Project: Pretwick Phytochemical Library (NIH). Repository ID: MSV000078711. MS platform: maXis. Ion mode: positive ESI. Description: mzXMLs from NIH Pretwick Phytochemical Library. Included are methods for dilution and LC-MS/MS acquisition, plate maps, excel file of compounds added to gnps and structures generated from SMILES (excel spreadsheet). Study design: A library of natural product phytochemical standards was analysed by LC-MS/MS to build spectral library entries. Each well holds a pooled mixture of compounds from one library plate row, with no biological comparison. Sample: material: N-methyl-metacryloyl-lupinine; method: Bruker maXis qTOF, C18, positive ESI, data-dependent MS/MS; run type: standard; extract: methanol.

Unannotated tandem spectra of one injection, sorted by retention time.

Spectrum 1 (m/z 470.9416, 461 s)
116.052/100
172.115/93
173.117/60
174.112/37
184.889/41
191.110/30
197.967/29
201.110/35
202.059/33
237.978/35
241.967/25
248.205/37
260.087/52
273.235/36
279.910/4
286.035/53
305.108/21
310.296/31
318.796/35
323.110/35
337.209/35
338.314/29
341.205/28
399.143/29
399.226/31
405.266/22
451.222/34
468.243/17
468.355/22

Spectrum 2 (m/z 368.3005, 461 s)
109.108/93
135.028/64
149.134/71
184.889/55
185.886/89
208.084/100
236.981/49
248.983/60
282.277/89
285.016/76
324.319/55
329.116/78
349.266/56
366.441/62

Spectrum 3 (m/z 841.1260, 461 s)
105.007/40
107.049/43
121.068/27
149.063/60
159.080/46
163.116/53
175.153/29
180.004/31
203.071/33
205.122/55
206.126/32
219.102/37
219.181/35
220.176/29
245.856/32
249.115/27
279.094/31
338.113/29
362.927/44
415.175/50
420.760/32
429.278/29
471.224/38
473.240/32
488.752/32
513.238/27
526.348/27
559.741/28
561.353/30
563.227/100
564.222/47
619.290/73
620.287/52
675.361/60
797.016/29
837.549/28

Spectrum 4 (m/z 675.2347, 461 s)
107.050/97
158.962/57
163.113/100
184.883/52
217.085/55
219.175/46
245.943/30
250.115/49
250.881/58
261.002/22
264.953/36
268.864/63
271.157/30
275.127/79
282.274/16
287.177/40
306.884/48
308.822/72
312.157/60
315.906/34
317.057/19
335.184/18
375.140/55
385.316/24
484.537/24
513.243/33
532.093/54
621.417/37
631.484/22
640.852/42
642.431/91
671.108/69
671.412/49
671.691/57
672.594/40
673.436/43

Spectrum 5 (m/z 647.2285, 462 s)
121.015/76
137.009/44
139.005/41
139.023/35
152.994/43
154.121/46
155.020/43
164.970/36
175.030/37
179.060/35
211.067/40
226.952/53
235.048/100
236.053/42
238.140/40
244.858/35
245.117/49
247.174/33
262.912/35
284.142/40
291.106/35
293.164/42
347.167/41
352.921/38
393.311/35
396.285/39
443.476/40
503.326/33
509.390/35
535.323/54
536.309/43
536.366/54
568.391/33
587.442/46
590.397/68
643.433/35

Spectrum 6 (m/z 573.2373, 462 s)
142.941/51
186.888/58
216.924/44
305.181/45
311.292/40
323.056/25
346.430/29
371.163/100
372.152/31
375.206/54
377.174/49
400.257/55
419.728/27
445.318/48
460.199/51
460.292/38
461.301/39
463.222/59
470.412/33
482.323/47
488.321/60
505.360/20
526.712/39
535.076/36
567.831/22
571.355/32
571.385/38
571.417/52
571.489/54

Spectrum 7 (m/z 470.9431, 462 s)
116.053/60
117.059/21
139.105/18
141.120/8
172.115/100
172.221/6
173.113/33
174.117/23
179.908/8
194.201/17
208.076/22
218.075/15
251.041/21
268.030/14
286.028/16
291.996/17
311.292/17
340.345/23
345.168/14
351.054/8
361.247/15
468.493/20
468.751/18
469.295/21
469.387/16

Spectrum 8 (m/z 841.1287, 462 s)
107.049/56
108.047/21
130.074/24
148.086/17
149.059/32
163.112/17
191.069/22
203.147/34
205.125/18
207.109/18
219.199/24
220.190/19
231.111/22
233.033/21
268.844/17
273.117/20
305.170/18
362.919/30
379.835/18
415.176/32
416.194/31
431.491/21
447.403/23
473.105/24
481.257/19
518.364/17
563.223/100
564.213/29
619.294/96
620.305/27
645.611/18
665.366/20
675.342/28
676.346/25
708.929/17
837.574/21

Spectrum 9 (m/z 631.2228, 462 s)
122.046/69
147.080/64
155.081/69
158.968/100
178.145/45
181.052/73
183.074/53
186.793/61
227.179/33
234.167/30
251.088/77
261.147/47
269.089/59
292.908/42
351.113/52
353.343/66
381.322/50
382.306/53
391.214/38
428.478/44
486.761/31
499.992/64
523.248/62
537.307/61
543.372/33
561.395/48
569.255/42
570.371/61
571.289/48
575.341/44
586.430/31
597.324/31
599.432/91
628.387/61
629.425/38
629.465/47

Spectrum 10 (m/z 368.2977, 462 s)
96.055/100
149.993/42
184.889/41
246.243/70
282.270/61
283.257/42
324.112/58
327.115/70
332.228/62
346.923/77
352.095/48
366.315/59

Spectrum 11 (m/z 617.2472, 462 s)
107.054/32
128.955/32
158.965/31
184.889/39
217.167/29
219.171/100
220.169/42
220.208/41
225.069/34
235.027/35
236.087/32
240.959/59
252.870/37
257.145/29
261.217/44
278.016/32
284.287/33
290.746/32
293.143/29
310.064/34
333.125/38
336.128/42
338.123/32
361.221/31
477.135/34
482.261/38
497.210/30
515.468/32
519.230/32
532.354/32
548.935/32
576.347/35
584.244/31
596.225/32
613.891/41
615.566/36

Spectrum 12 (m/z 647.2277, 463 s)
104.982/27
121.014/32
137.012/45
139.006/54
145.105/24
147.118/24
153.004/28
154.015/25
154.077/26
155.000/26
172.014/25
172.119/26
186.883/25
202.988/25
207.786/27
238.909/31
243.953/29
245.142/29
291.111/25
292.126/24
331.315/26
359.880/26
391.344/40
410.120/25
423.192/36
424.189/26
441.302/45
478.319/24
507.340/25
535.320/100
613.362/24
643.434/24
644.389/26
645.096/26
645.445/25
645.531/27

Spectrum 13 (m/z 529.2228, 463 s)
135.044/57
143.018/100
149.972/51
158.967/92
160.910/68
161.059/79
179.079/66
182.894/68
185.086/79
185.881/87
208.998/59
220.099/62
225.078/59
226.044/60
254.218/64
283.114/81
331.174/96
346.894/75
425.432/87
429.122/49
441.366/59
469.726/60
496.869/70
508.614/94
512.562/62
515.017/92
518.387/60
519.684/57
523.051/57
526.279/60
527.357/70
527.512/74

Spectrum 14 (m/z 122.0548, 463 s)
106.065/22
107.075/100
108.076/38

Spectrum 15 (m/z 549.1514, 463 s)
119.910/28
123.049/35
133.065/28
133.969/30
134.061/38
151.076/35
161.058/85
165.088/33
169.086/32
179.072/50
180.071/30
189.050/28
197.084/33
207.066/58
225.076/73
233.097/33
262.177/33
269.256/29
296.324/35
297.350/30
298.347/49
299.158/30
300.330/37
324.683/28
354.010/30
370.736/29
377.184/36
412.231/28
433.249/28
476.097/29
489.316/100
490.325/57
518.337/43
546.309/28
546.463/28
547.348/40

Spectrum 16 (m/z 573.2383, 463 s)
130.108/79
148.123/87
158.957/69
173.084/100
219.064/50
226.966/76
266.195/61
291.157/66
307.090/52
321.121/55
340.265/50
345.816/35
370.204/37
371.204/56
371.254/50
372.167/45
384.808/56
404.238/73
407.244/65
444.294/52
452.292/40
455.298/37
461.297/65
464.251/56
474.254/35
475.346/47
485.291/56
493.352/74
506.964/40
510.672/94
531.263/58
552.256/40
570.339/40
570.385/40
570.610/37
571.385/84

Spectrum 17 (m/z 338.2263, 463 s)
109.104/38
114.095/39
115.131/53
121.104/100
153.039/31
155.126/29
161.973/46
184.881/29
198.135/35
228.014/10
277.718/44
310.117/40

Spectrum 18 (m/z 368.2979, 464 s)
129.983/76
165.193/100
184.889/86
191.245/61
202.198/59
218.887/88
273.733/29
282.277/78
282.705/55
302.867/67
324.328/78

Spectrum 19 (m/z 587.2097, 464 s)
184.889/27
203.093/22
215.081/37
217.755/15
255.239/37
267.837/29
277.904/20
287.113/19
309.329/24
311.307/20
334.067/22
345.897/14
346.875/22
398.241/14
419.883/27
420.316/22
445.142/13
452.271/31
453.385/18
485.318/13
498.849/14
499.356/23
500.255/16
519.276/39
541.415/24
542.205/20
563.997/39
571.437/22
572.423/30
584.378/100
584.419/22
584.874/32
585.313/16
585.361/20
585.414/16
585.588/29

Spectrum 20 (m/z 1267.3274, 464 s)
197.022/19
226.954/17
323.153/18
328.975/14
332.156/22
398.734/22
430.112/15
433.151/15
440.911/21
468.868/24
514.696/21
572.708/18
701.388/15
721.983/14
740.112/18
763.594/18
835.044/16
843.502/19
988.711/17
1089.963/15
1125.747/15
1193.356/16
1199.006/17
1199.532/21
1199.774/91
1199.938/16
1200.614/16
1200.777/100
1201.777/23
1201.885/19
1202.770/44
1202.891/22
1210.863/15
1211.611/17
1265.223/18
1265.740/16

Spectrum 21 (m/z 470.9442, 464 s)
102.054/3
110.056/3
116.053/53
117.054/5
118.051/3
128.026/3
128.145/7
129.988/3
134.019/4
134.070/3
138.128/3
139.075/3
140.145/4
143.914/3
168.969/3
171.952/4
172.022/3
172.116/100
173.117/12
174.116/4
181.926/3
199.004/3
204.083/6
218.071/3
251.037/3
268.010/6
286.031/7
288.038/3
298.996/3
315.015/3
317.198/3
359.170/3
363.156/3

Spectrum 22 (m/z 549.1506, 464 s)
105.072/23
110.927/23
115.058/23
119.046/31
130.865/24
133.068/23
137.059/25
139.075/27
161.059/56
163.086/23
174.175/27
179.072/100
183.064/21
184.891/33
185.077/24
189.052/41
199.058/23
207.066/45
225.074/88
226.076/21
253.152/22
281.135/22
298.341/21
299.358/26
316.253/23
350.212/31
435.270/21
437.217/37
489.323/38
494.440/25
517.304/23
525.147/22
528.962/42
536.763/24
546.309/24
547.374/28

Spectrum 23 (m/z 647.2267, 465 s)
117.050/42
119.005/43
122.020/44
138.010/45
153.002/68
181.047/35
190.064/48
191.069/39
198.210/39
215.087/40
216.924/39
226.951/39
231.750/51
235.050/80
270.698/48
276.803/37
291.118/89
301.206/39
335.213/42
347.173/43
393.315/36
405.173/35
406.211/39
415.299/36
424.168/47
441.287/45
471.094/35
472.114/48
499.440/57
535.308/65
536.318/100
537.328/38
592.412/43
618.409/46
644.569/36
645.418/37

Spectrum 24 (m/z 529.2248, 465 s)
95.084/50
133.058/76
139.070/78
142.157/68
142.939/63
143.020/54
156.988/68
158.962/63
161.059/63
164.112/100
167.071/91
179.071/70
207.071/57
225.174/56
267.150/85
283.255/59
304.191/63
330.337/56
393.260/65
398.284/93
458.395/43
463.175/48
472.659/63
474.995/70
479.242/78
483.390/50
487.314/61
498.680/67
510.437/72
519.733/91
521.782/63
526.292/59
526.511/61
527.338/52
527.379/44
527.414/41

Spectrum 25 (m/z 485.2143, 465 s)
111.050/68
128.953/56
178.145/44
195.098/75
219.951/20
284.801/41
299.729/100
302.769/20
305.678/90
312.287/47
369.702/24
481.021/53
482.257/54
483.312/61

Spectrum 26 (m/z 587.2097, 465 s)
177.084/100
198.210/100
225.212/98
269.900/46
277.187/92
282.274/69
283.807/60
291.238/54
359.264/87
362.398/50
377.731/79
385.214/73
413.913/60
439.219/42
443.539/50
445.267/52
453.359/58
465.397/46
477.305/79
482.179/52
503.353/52
531.239/44
542.403/48
548.180/48
559.261/85
570.448/94
575.330/71
580.330/27
582.731/27
584.388/71
584.865/60
585.293/63
585.422/79
585.460/85

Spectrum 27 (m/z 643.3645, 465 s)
104.984/31
121.015/36
123.011/38
137.009/68
145.086/36
153.003/72
153.995/36
155.005/36
155.027/31
156.017/30
170.962/39
171.014/79
172.119/63
173.011/34
181.093/40
202.073/35
209.079/34
235.067/42
277.887/33
283.266/31
291.116/31
308.210/29
311.303/29
359.672/32
359.868/36
372.159/33
385.781/31
391.305/100
393.319/46
471.129/28
473.102/28
479.272/33
535.326/94
610.304/39
624.029/32
628.612/29

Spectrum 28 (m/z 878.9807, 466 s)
116.054/12
128.144/3
172.115/36
173.119/7
174.111/3
270.024/2
286.034/6
288.034/3
471.105/100
472.107/18
473.103/42
474.105/10
475.098/4

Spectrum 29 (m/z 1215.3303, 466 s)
226.955/79
267.990/85
286.007/77
299.068/90
359.026/79
373.169/81
392.841/46
412.045/50
415.040/100
429.089/60
431.156/77
445.103/90
485.234/98
521.836/52
532.887/52
550.330/75
551.377/69
563.358/88
587.544/48
603.405/77
669.042/73
678.169/60
685.476/85
686.445/60
701.408/56
938.570/75
1089.488/50
1096.976/54
1098.058/48
1140.504/58
1194.247/50
1196.705/60
1199.688/50
1200.867/60
1203.213/60
1207.733/65

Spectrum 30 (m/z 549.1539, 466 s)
106.018/24
109.069/30
123.055/29
139.079/62
147.046/25
161.057/54
167.068/45
168.077/28
179.070/27
185.081/24
186.089/25
190.066/22
197.077/28
200.870/22
207.070/60
209.133/24
225.074/100
265.053/29
281.134/27
321.133/22
321.769/23
322.134/24
325.084/24
327.201/21
335.202/22
355.014/21
376.174/22
377.194/50
378.192/46
394.346/22
434.253/31
437.214/25
489.317/48
489.355/28
491.332/30
545.411/26

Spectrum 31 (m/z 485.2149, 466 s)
117.937/76
129.983/78
164.097/7
201.098/57
217.126/49
232.996/42
263.054/51
280.904/45
307.103/60
314.115/54
337.066/100
342.260/36
344.798/73
377.201/55
415.271/36
422.186/7
483.308/75
483.334/31
483.385/43
485.216/52

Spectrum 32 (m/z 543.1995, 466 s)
123.046/58
128.955/55
141.150/57
146.078/55
185.895/28
199.128/58
207.060/43
218.119/57
225.072/66
227.125/47
235.925/36
241.147/68
241.299/36
248.095/26
249.879/47
252.873/41
372.174/39
432.256/37
434.249/42
449.730/29
450.841/53
484.226/26
487.894/39
497.392/34
498.386/43
513.671/41
516.200/38
525.206/39
535.956/100
540.277/36
540.333/45
540.398/34
541.398/24

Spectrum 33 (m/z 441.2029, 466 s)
133.970/54
184.883/49
185.886/43
225.936/46
255.106/32
259.246/65
295.185/54
371.161/32
380.459/100
383.392/44
391.942/37
395.152/53
413.185/18
438.248/51
439.323/33

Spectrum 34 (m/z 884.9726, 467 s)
116.053/17
118.069/3
128.150/7
131.976/3
172.115/37
173.117/19
174.113/6
189.049/3
193.094/3
204.044/3
208.067/3
257.059/3
263.099/3
269.021/3
270.026/5
286.038/3
288.024/3
288.166/4
289.042/5
296.013/3
320.870/3
321.220/3
325.791/3
351.203/3
366.311/3
444.478/3
455.514/3
462.999/3
471.103/49
472.104/15
473.101/100
473.378/3
474.102/22
475.094/25
476.097/9
477.099/5

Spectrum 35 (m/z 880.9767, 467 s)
110.008/3
116.054/9
118.047/3
128.143/7
153.894/2
153.956/2
156.132/2
172.115/50
173.118/7
174.121/2
218.057/2
268.023/5
269.870/2
271.025/3
274.797/2
286.037/9
287.038/3
288.035/5
288.778/2
319.934/2
371.146/2
383.977/2
435.361/2
454.546/2
471.105/100
472.110/29
473.102/61
474.010/3
474.105/11
475.099/12
476.104/3
879.236/2

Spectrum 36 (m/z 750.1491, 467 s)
111.118/6
177.119/6
265.215/6
269.031/6
317.067/6
335.060/6
378.223/6
385.140/6
387.202/9
441.270/11
471.133/7
487.187/10
506.206/8
517.802/7
521.208/6
523.033/6
557.314/6
579.314/7
613.879/6
614.096/6
631.425/9
635.443/6
691.414/6
693.339/17
694.360/9
695.342/15
709.286/6
709.378/100
710.383/57
710.722/6
711.381/53
711.467/7
712.302/6
712.372/18
713.382/11
747.588/9

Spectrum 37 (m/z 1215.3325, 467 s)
129.988/91
149.047/80
158.957/82
207.038/51
227.957/87
234.149/51
281.065/53
285.005/71
299.055/53
326.971/100
329.231/80
341.006/53
342.051/98
355.063/93
371.092/58
393.145/78
400.185/53
431.086/53
437.877/73
439.074/64
455.196/73
465.216/56
498.884/73
521.150/65
551.461/64
559.849/62
563.207/58
674.877/65
749.427/60
863.415/58
897.280/58
986.652/75
1065.298/53
1199.751/65
1201.358/56
1213.759/76

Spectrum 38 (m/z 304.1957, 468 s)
157.987/36
212.242/100
213.232/8
260.093/31
272.101/35
274.164/18
277.081/15
287.170/32

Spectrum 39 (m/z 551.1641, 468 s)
98.098/45
107.966/45
137.060/53
162.137/45
166.068/34
167.075/50
179.079/75
183.068/48
185.083/49
187.090/53
207.069/36
225.074/100
225.123/35
226.041/41
226.076/35
263.109/37
281.141/36
298.347/82
300.305/33
309.025/47
311.816/31
323.224/41
325.084/33
326.309/35
337.162/33
377.177/47
436.238/39
486.581/35
489.335/50
490.340/33
491.312/45
491.357/44
545.369/36
548.572/38
548.856/49
549.351/60

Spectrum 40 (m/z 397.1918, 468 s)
98.963/84
135.079/100
149.020/86
193.052/61
215.096/61
215.977/10
267.163/57
337.169/47
340.154/55
352.360/55
355.209/63
390.038/20
394.204/57
395.414/29
